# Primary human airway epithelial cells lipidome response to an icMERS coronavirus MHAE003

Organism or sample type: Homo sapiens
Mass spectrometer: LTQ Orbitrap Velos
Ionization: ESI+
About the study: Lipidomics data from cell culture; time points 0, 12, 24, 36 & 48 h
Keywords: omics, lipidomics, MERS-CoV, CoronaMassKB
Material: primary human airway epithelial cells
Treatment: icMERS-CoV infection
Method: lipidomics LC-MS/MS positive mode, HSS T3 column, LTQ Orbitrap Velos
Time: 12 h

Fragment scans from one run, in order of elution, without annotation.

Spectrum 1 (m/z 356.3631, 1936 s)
strong (>30%): 231.2533 339.3921
medium (5-30%): 114.9336 245.2906 268.8676 283.3481 301.3702 315.3832 321.3421 325.3008 340.3966
weak (<5%): 201.2540 271.1340 327.3663

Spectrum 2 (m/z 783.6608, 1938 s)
strong (>30%): 723.7592 724.7191
medium (5-30%): 425.4912 599.5867 600.6899 698.6460 725.8364 738.9530 739.7883 747.8109 751.8169 765.1556 765.8323 766.7654

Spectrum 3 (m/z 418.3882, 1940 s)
strong (>30%): 113.0900 131.1003 400.4433
medium (5-30%): 95.0948 132.0618 191.1924 355.1958 401.3825
weak (<5%): 149.1974 167.1796 278.3022 292.3077 297.3687 383.4626

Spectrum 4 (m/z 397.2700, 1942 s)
strong (>30%): 323.3557 341.4230 379.4653
medium (5-30%): 111.1441 123.1089 124.0922 125.0779 126.1686 141.1718 152.1932 165.1236 166.1686 294.2990 338.6708

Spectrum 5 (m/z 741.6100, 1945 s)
strong (>30%): 706.8212
medium (5-30%): 607.7941 643.7489 681.8203 696.5977 703.8478 723.6974 724.8032
weak (<5%): 457.4353 600.6663 682.8885 683.9003 705.7177 707.5587

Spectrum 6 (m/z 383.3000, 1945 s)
strong (>30%): 383.3009
medium (5-30%): 355.3756
weak (<5%): 123.9932 142.1121 174.8683 180.0206 186.1128 220.8805 240.1950 354.3719 359.1338

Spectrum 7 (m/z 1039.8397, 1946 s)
strong (>30%): 323.2245 341.2353 397.2611 681.5318
medium (5-30%): 415.2711
weak (<5%): 96.9386 117.8963 188.0718 190.8563 287.9775 379.9609 462.6967 512.8068 528.5829

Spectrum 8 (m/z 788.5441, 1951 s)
strong (>30%): 603.7494 770.7324
medium (5-30%): 184.1528 674.7042 754.7900
weak (<5%): 185.1333 390.4602 492.5245 602.7896 604.8979 647.8260 752.7618 753.8643 771.6931

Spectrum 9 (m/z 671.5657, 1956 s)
strong (>30%): 444.4924 595.7324
medium (5-30%): 551.7296 573.6926 595.0756 611.6223 613.6689 653.7621
weak (<5%): 387.4579 453.4358 484.6942 639.6464 652.8032 654.7861

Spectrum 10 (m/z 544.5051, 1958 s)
strong (>30%): 433.2522 526.6654 527.5566
medium (5-30%): 406.4794 471.7878 485.5797 487.5968 488.5106 497.5788 508.6937 509.6071 510.6765 525.6647 535.8774

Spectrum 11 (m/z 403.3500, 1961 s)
strong (>30%): 258.3235 272.3118 367.4363 385.4616
medium (5-30%): 175.1725 176.1856 216.2537 220.2773 230.2672 240.2963 247.3132 254.3127 257.3228 271.3264

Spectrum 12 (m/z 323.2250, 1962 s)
strong (>30%): 97.1124 153.1682 183.1901 267.3276 281.3450 287.3602
medium (5-30%): 121.1582 227.2891 241.2698

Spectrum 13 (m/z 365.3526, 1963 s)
strong (>30%): 97.1321 123.1655 135.1302 137.1521 155.0672 203.2250 207.1844 239.1996 249.1694 253.3015 305.3694 307.3689 348.2856
medium (5-30%): 199.1655

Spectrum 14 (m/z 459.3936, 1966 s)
strong (>30%): 175.0279 212.2365 366.4085
medium (5-30%): 91.0540 137.0454 339.2922 339.3251 340.3287 347.1407 367.4116 403.2029
weak (<5%): 134.0017

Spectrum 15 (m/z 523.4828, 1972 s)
strong (>30%): 505.4430
medium (5-30%): 239.0712 463.5253 465.4521 476.6575 487.5822 506.5474
weak (<5%): 267.2990 379.3435 461.5189 467.4888 477.6701 491.4786 493.5556

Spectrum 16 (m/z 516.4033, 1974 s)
strong (>30%): 460.5031 471.4666 498.5700 499.5877 507.6758
medium (5-30%): 228.2510 404.4872 431.3362 435.4724 453.4344 456.5050 458.4672 480.5269 497.8819

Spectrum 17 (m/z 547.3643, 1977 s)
strong (>30%): 529.6122
medium (5-30%): 433.4655 462.5480 475.5096 487.3792 489.4454 490.5822 491.5612 503.5354 511.5978 512.5913 514.7032 528.6702 530.6608

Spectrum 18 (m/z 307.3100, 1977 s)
strong (>30%): 137.1427 138.9751 196.0630 209.2073 221.1852 223.1984 249.3069 251.2985
medium (5-30%): 113.0542 179.0649 210.0418

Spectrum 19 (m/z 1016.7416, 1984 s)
strong (>30%): 227.2873
medium (5-30%): 271.3336 359.3354 999.9404
weak (<5%): 403.4096 535.5884 773.8787 998.5587

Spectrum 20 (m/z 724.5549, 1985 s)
strong (>30%): 199.2263
medium (5-30%): 210.2608 625.6998 626.7641 706.7903 707.7017
weak (<5%): 271.3333 331.3500 359.3963 604.7907 630.7437 639.4741 681.7805 712.7690

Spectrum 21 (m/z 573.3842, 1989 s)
strong (>30%): 515.6203 554.7733 555.6066
medium (5-30%): 351.4227 459.6758 488.3037 497.4910 513.6153 516.6213 517.6035 528.6705 529.6350 538.6194 556.6097

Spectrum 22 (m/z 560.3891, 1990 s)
strong (>30%): 403.2023 459.2643 515.3269
weak (<5%): 347.1399 441.2545

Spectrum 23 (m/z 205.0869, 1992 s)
strong (>30%): 135.0979 149.1530 163.1212
medium (5-30%): 99.1212 102.0460 109.9208 121.1244 144.8773 147.0387 159.1687 164.0937 188.1843
weak (<5%): 59.0821 86.0230

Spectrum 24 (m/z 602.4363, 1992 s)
strong (>30%): 403.2025 459.2635 515.3275
medium (5-30%): 106.9168 133.0840 347.1408 380.9333 382.3392 480.6986 518.9452 562.9220 598.4023
weak (<5%): 105.8465 282.2809

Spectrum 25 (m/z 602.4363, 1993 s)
strong (>30%): 515.5710
medium (5-30%): 583.8968 584.7177 585.7161
weak (<5%): 490.8259 517.5182 539.6443 543.7629 544.7031 546.6070 556.6235 567.5770 570.7410 593.8642

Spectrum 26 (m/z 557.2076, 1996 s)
strong (>30%): 539.7429 540.3607
medium (5-30%): 340.0807 538.7137
weak (<5%): 371.2663 471.4430 472.4066 497.5617 499.5921 500.5377 501.4688 537.7918 549.0081

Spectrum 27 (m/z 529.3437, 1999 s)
strong (>30%): 417.2177 473.2806
medium (5-30%): 211.0512 267.1139 361.1559 529.3425

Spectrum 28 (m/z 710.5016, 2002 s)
strong (>30%): 195.1268 569.6438 650.4525 692.6858 693.6403
medium (5-30%): 612.7158 625.6901 634.6177 652.5164 657.7817 665.4495 667.6346 674.8071 691.6494

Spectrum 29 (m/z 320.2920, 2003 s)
strong (>30%): 302.3673
medium (5-30%): 97.0846 123.1049 124.0990 135.1201 135.9285 147.1619 149.1794 205.2497 235.2898 303.3192
weak (<5%): 191.2068 236.2357 275.2927

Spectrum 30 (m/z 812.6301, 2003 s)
strong (>30%): 184.0730 207.9976
medium (5-30%): 120.9657 605.5486 627.5306
weak (<5%): 95.0852 109.1012 110.0211 123.1165 146.9816 204.1330 265.2520 629.4700 651.3610

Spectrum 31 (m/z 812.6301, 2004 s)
strong (>30%): 208.0996 515.6136 605.8573 627.7722 725.8397 753.7667 778.8752 794.9055
medium (5-30%): 184.1148 710.7384 714.9054 727.5057 754.8447 795.8342

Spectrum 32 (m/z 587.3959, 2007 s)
strong (>30%): 529.6207 569.6844
medium (5-30%): 485.5778 487.6807 502.3813 515.5745 527.5057 530.3996 531.5438 541.6842 543.6469 551.4608 555.7421 568.5814

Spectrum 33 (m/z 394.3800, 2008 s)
strong (>30%): 137.1304 151.1137 334.4164 335.4043 338.4093 351.3342 359.4340 375.8260
medium (5-30%): 139.1422 189.2235 274.3151 292.3628 318.7066 339.1502

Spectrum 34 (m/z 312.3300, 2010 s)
strong (>30%): 71.0180 81.1024 137.1114 142.1313 171.9639 192.2386 220.0652 227.2079 255.3072 262.7415 267.7582 269.7790 280.2302 285.2344

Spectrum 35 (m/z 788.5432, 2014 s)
strong (>30%): 603.7416 770.7767
medium (5-30%): 184.1155 674.7655 752.7288 754.8837
weak (<5%): 255.2968 522.5051 634.7224 647.7727 703.6832 729.0093 729.9403 771.8307

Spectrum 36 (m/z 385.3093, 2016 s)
strong (>30%): 217.2020
medium (5-30%): 189.2003 217.9493
weak (<5%): 99.1205 231.2761 273.2908 283.2330 368.4223

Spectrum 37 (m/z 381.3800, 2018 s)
strong (>30%): 363.4077
medium (5-30%): 137.1321 151.1699
weak (<5%): 123.1652 139.1837 179.2210 181.1923 322.3854 337.3983

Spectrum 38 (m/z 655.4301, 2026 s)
strong (>30%): 597.6387 599.5353 637.7676 638.6834
medium (5-30%): 226.2866 412.3437 525.6476 567.6937 570.4016 579.7307 581.6666 595.6667 619.9055 636.7245

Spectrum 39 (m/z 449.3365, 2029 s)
strong (>30%): 123.1383 391.4641 393.3737 421.6643 432.4314
medium (5-30%): 109.1251 193.2436 333.3636 347.6523 376.4613 392.3520 404.8357 408.4782 433.3041

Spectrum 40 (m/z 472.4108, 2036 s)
strong (>30%): 345.4178 346.4025 417.4200 455.5493
medium (5-30%): 387.4724 427.6990 453.5482
weak (<5%): 332.3711 347.3506 391.6727 394.8513 415.4759 431.3694 456.4205

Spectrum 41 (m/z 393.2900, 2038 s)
strong (>30%): 149.0948 150.0619 151.0326 280.2910 281.2553
medium (5-30%): 123.0325 167.1526 168.1583 169.0809 262.2116 263.2594 279.2743 376.3711
weak (<5%): 261.0299

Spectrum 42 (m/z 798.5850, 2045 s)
strong (>30%): 739.6639 780.8350
medium (5-30%): 183.9722 390.4612 409.3779 514.4442 532.4283 613.7947 650.7633 657.7474 740.7648 762.8282 764.8464 781.7065

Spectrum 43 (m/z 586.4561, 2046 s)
strong (>30%): 530.5773 568.5578 569.5129
medium (5-30%): 195.2012 441.3470 499.5116 501.2454 525.1038 526.1849 528.8453 529.6130 542.8929 551.7003 578.4336

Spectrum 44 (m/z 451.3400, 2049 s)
strong (>30%): 109.1339 111.1251 123.1111 321.2219 405.4993 421.7612 432.7414 434.4536
medium (5-30%): 125.1622 170.1712 225.2490 319.6797 366.1860 367.4443

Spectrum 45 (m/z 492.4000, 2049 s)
strong (>30%): 377.3776 474.5602 475.5205
medium (5-30%): 321.3736 391.4136 429.4832 433.4196 434.5323 448.7321 450.5059 473.7985 483.9836
weak (<5%): 406.8619 430.7698

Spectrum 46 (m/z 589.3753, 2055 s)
strong (>30%): 529.5792 530.6023 571.7325
medium (5-30%): 449.5428 476.5545 477.6639 501.5413 504.4072 526.7072 531.4717 533.3986 544.6447 553.7313 570.6342

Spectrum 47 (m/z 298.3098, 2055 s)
strong (>30%): 298.3100
medium (5-30%): 297.3343 298.3461
weak (<5%): 298.2102 298.2429 298.2660

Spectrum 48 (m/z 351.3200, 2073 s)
strong (>30%): 109.1353 123.1088 151.1755 165.1977 183.2260 197.1924 211.2078 225.2447 239.2978 249.3160 253.3014 267.3273 281.2982 315.3746

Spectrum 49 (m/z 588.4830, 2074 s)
strong (>30%): 530.6708 543.6080 570.7302 571.5787
medium (5-30%): 525.3848 528.1499 529.2460 544.4137 546.6482 552.6063 553.5982 556.8496 569.8797 579.4045

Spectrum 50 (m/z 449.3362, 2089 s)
strong (>30%): 109.1426 325.9260 377.4623 392.8535 403.4689 407.6900 419.7135 430.7830 433.3544
medium (5-30%): 165.1442 178.9332 363.7923 379.1584 404.6585

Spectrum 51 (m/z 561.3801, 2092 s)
strong (>30%): 516.5105 543.6132
medium (5-30%): 431.4878 487.5663 501.4863 503.5797 504.6076 505.5649 517.5656 525.7084 529.6473 542.6236 544.4953 552.6873

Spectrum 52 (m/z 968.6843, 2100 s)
strong (>30%): 227.2002
medium (5-30%): 171.1376 283.2628
weak (<5%): 111.0439

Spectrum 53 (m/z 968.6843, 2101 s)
strong (>30%): 227.2404 283.3228
medium (5-30%): 951.9164
weak (<5%): 228.0536 243.2548 284.1423 359.3810 513.5635 543.6859 725.6997 806.8798 881.6360 883.6578 950.7720

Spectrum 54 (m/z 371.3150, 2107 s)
strong (>30%): 129.0476 259.2489 260.2576
medium (5-30%): 111.0427 130.0776 147.0234 148.0579 241.2639 242.2324 330.3784 336.3825 355.2789
weak (<5%): 112.0599 356.1164

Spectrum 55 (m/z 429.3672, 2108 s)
strong (>30%): 341.1856
medium (5-30%): 319.1266 342.2274 359.2429 371.4515 383.6975 393.6529
weak (<5%): 219.1131 285.2575 289.3288 315.2747 345.3086 357.1314 366.3759

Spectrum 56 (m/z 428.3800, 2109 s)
strong (>30%): 410.5062 411.5012
medium (5-30%): 316.3411 319.1106 341.0264 343.3417 365.2536 370.4335 371.3613 381.7793 384.4611 386.4136 392.7564
weak (<5%): 359.2849

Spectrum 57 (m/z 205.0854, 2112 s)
strong (>30%): 149.0913
medium (5-30%): 71.0634 122.1659 135.9723 144.9200 147.0805 163.2002 164.0612
weak (<5%): 57.0796 63.0213 195.1340 202.7917

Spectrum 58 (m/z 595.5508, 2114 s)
strong (>30%): 519.6580 521.4551 539.5605 577.5386
medium (5-30%): 465.4798 510.5092 511.4847 534.5066 535.7257 536.7640 537.6350 553.6293 563.8231 578.6524

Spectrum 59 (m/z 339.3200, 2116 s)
strong (>30%): 97.0995 109.1001 135.1270 153.1469 157.1112 171.1564 227.2750 255.3005 281.2852 297.2506
medium (5-30%): 181.2282 207.1917 304.3807

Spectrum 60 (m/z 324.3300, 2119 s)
strong (>30%): 111.1068 151.1941 163.2104 177.2152 308.2703
medium (5-30%): 241.1795 267.7342

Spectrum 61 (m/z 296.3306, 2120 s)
strong (>30%): 213.2177
medium (5-30%): 137.0535 261.1366 280.2508
weak (<5%): 125.9092 142.0830 156.1263 210.0685 211.2056 222.8235

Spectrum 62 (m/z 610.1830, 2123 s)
strong (>30%): 355.0689
medium (5-30%): 149.0444 167.0551 221.0836 239.0942 281.0504 285.0089 299.0609 400.9838 415.0354 418.9941
weak (<5%): 225.0426 344.9760 489.0537

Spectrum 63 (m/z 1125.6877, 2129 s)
strong (>30%): 312.3746 477.5160 513.3705 763.7222 793.0253 801.5055 809.7335 955.9434 963.8904 1030.8649 1040.7059 1066.0681 1066.8187 1107.9800

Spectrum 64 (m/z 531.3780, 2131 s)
strong (>30%): 377.1867 419.1965 433.2489
medium (5-30%): 123.1165 227.0834 321.1241 363.1356 475.2587
weak (<5%): 95.0852 109.1010 269.0924 300.9069 325.1552 489.3080

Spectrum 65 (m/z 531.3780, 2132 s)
strong (>30%): 475.4085
medium (5-30%): 419.3870 513.5612
weak (<5%): 401.4363 433.3943 446.3990 471.4875 473.6674 476.3502 485.7853 487.5228 495.8174 514.6808 522.7451

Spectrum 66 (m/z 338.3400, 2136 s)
strong (>30%): 163.1462 165.0617 184.0743 228.2814 249.1083 251.3041 255.7427 257.3208 269.2479 281.2266 293.3640

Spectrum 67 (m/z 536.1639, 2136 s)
strong (>30%): 149.0444 281.0504 299.0609 344.9750
medium (5-30%): 167.0550 221.0835 223.0626 225.0421 239.0943 341.0169 359.0273 415.0353
weak (<5%): 326.9637 355.0692

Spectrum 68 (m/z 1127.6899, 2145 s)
strong (>30%): 1042.9905 1096.3776 1110.2006
medium (5-30%): 803.5851 914.7936 963.9922 1012.1266 1013.4534 1039.5707 1067.6895 1083.8960 1085.4589 1099.3977 1118.8181

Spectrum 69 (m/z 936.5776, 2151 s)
strong (>30%): 851.8077 918.8478 920.0042
medium (5-30%): 834.8018 838.6826 849.8403 873.7206 876.7766 878.1288 892.9380 900.7506 903.1227 913.6969 914.8792

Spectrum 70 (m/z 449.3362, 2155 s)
strong (>30%): 431.4963
medium (5-30%): 389.4468 391.4830 403.4050 432.4095
weak (<5%): 139.0890 151.1417 349.4314 375.4074 390.4530 404.4355 407.1265 417.4762 433.2560

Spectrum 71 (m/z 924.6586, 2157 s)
strong (>30%): 227.1998
medium (5-30%): 171.1374 283.2624
weak (<5%): 111.0438

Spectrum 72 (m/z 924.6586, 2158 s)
strong (>30%): 228.1813 907.0089 907.9365
medium (5-30%): 271.3112 284.1074 513.7170 557.7274 575.5978 619.6556 663.8378 664.7645 681.7561 762.7000 839.8857

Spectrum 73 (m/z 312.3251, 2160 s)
strong (>30%): 139.1483 152.1785 196.2026 208.2668 226.9227 240.3039 255.2992 267.2245 284.3419
medium (5-30%): 135.8253 170.1605 172.1487 187.1205 252.3137

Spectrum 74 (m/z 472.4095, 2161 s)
strong (>30%): 248.2986 454.5446 455.4417
medium (5-30%): 191.2421 230.2932 285.3561 385.3956 386.4380 387.3578 388.3313 413.5025 417.4696 419.4793 436.6718

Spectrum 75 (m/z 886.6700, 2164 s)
strong (>30%): 227.2001 228.2034
medium (5-30%): 229.2062
weak (<5%): 95.0856 199.1686 200.1721 255.2314 256.2348

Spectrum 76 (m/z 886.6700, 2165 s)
strong (>30%): 227.2321 228.2454
medium (5-30%): 359.3719 626.7888 701.8175 795.7484 799.8302 868.7579 869.8473
weak (<5%): 200.1590 272.2130 801.6998 828.6849 850.7727

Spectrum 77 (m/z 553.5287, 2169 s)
strong (>30%): 495.6535 497.5924 534.9914 535.7136 536.6974
medium (5-30%): 317.3359 423.3271 469.5432 493.4346 496.6579 508.7422 509.6008 518.5494 521.6741

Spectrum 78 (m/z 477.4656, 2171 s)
strong (>30%): 109.0951 151.1656 193.2453 441.5393 460.4477 477.4700
medium (5-30%): 123.0973 137.1387 165.1649 179.2185 191.2446 207.2105 233.2687 335.3716

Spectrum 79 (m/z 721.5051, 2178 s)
strong (>30%): 184.2037 606.7711 623.7583 663.6168 685.5065 702.9736 703.8499 704.7096
medium (5-30%): 516.6660 533.7985 597.7020 661.7472 662.8739 689.7794

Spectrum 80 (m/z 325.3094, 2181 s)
strong (>30%): 307.3755
medium (5-30%): 85.9704 123.1671 137.1704 269.3056 280.3324
weak (<5%): 109.0944 121.1311 149.1899 193.2485 223.2658 227.2709 266.3153 281.3141

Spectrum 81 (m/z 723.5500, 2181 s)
strong (>30%): 691.4721
medium (5-30%): 120.9657 146.9809 184.0729 195.0357 247.2031 435.2288 505.3485 535.4045 603.5342 625.5114
weak (<5%): 133.0851 481.3858 629.5206

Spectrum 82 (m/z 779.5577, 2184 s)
strong (>30%): 184.0728
medium (5-30%): 95.0848 106.9161 116.1066 171.9198 185.0774 195.7878 236.0527 283.0183 320.0451 365.3221 441.8622 536.5782 710.6699

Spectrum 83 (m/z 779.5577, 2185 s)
strong (>30%): 638.7427 655.6219 681.8414 719.4653 720.7263 721.6432 761.1461 761.8785 762.8392
medium (5-30%): 576.7681 594.7163 736.9060 744.2064 747.9150

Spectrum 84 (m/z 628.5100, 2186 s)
strong (>30%): 516.6166 517.5955 610.7537 613.6932
medium (5-30%): 363.4306 474.5789 500.5725 501.6563 542.7091 543.6932 556.7404 595.7713 598.7209 614.6641

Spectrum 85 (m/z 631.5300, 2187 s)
strong (>30%): 631.5284
medium (5-30%): 518.3995 519.4023
weak (<5%): 364.2758 431.3331 432.3385 433.3411 476.4014 477.4045 489.4004 517.3940 544.4647 545.4663 616.5047

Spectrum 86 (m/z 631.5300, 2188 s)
strong (>30%): 519.6058
medium (5-30%): 520.3646 544.6948 545.6985
weak (<5%): 462.5371 463.5394 502.6678 543.7216 558.7198 559.8084 575.7745 601.7722 615.7373 616.8546

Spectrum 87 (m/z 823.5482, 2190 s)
strong (>30%): 738.6398 764.7876 805.7303
medium (5-30%): 184.1689 287.1441 649.2048 661.7097 682.7889 707.7065 736.8204 763.7125 780.8789 787.7633 806.6605

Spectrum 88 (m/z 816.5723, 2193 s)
strong (>30%): 631.7744 782.8485 798.8059
medium (5-30%): 184.1964 344.4059 675.7802 702.8372 780.8016 786.4313 799.8481 808.3418
weak (<5%): 757.8289 758.9155 781.8672

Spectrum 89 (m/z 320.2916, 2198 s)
strong (>30%): 125.0386 151.1385 164.0334 164.9921 221.2558
medium (5-30%): 135.0961 137.1709 169.1257 177.8524 203.8820 207.2486 208.2216 247.9410 285.3397

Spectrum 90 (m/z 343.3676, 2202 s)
strong (>30%): 259.2039
medium (5-30%): 95.0851 100.9704 144.1910 218.0722 232.1669 240.2311 295.1460

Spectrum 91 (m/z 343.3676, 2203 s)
strong (>30%): 259.2663 285.2784 326.1554
medium (5-30%): 107.1430 176.1714 240.8468 245.2743 256.8213 260.0757 269.3065 286.3040 304.0088 313.3356
weak (<5%): 303.0210
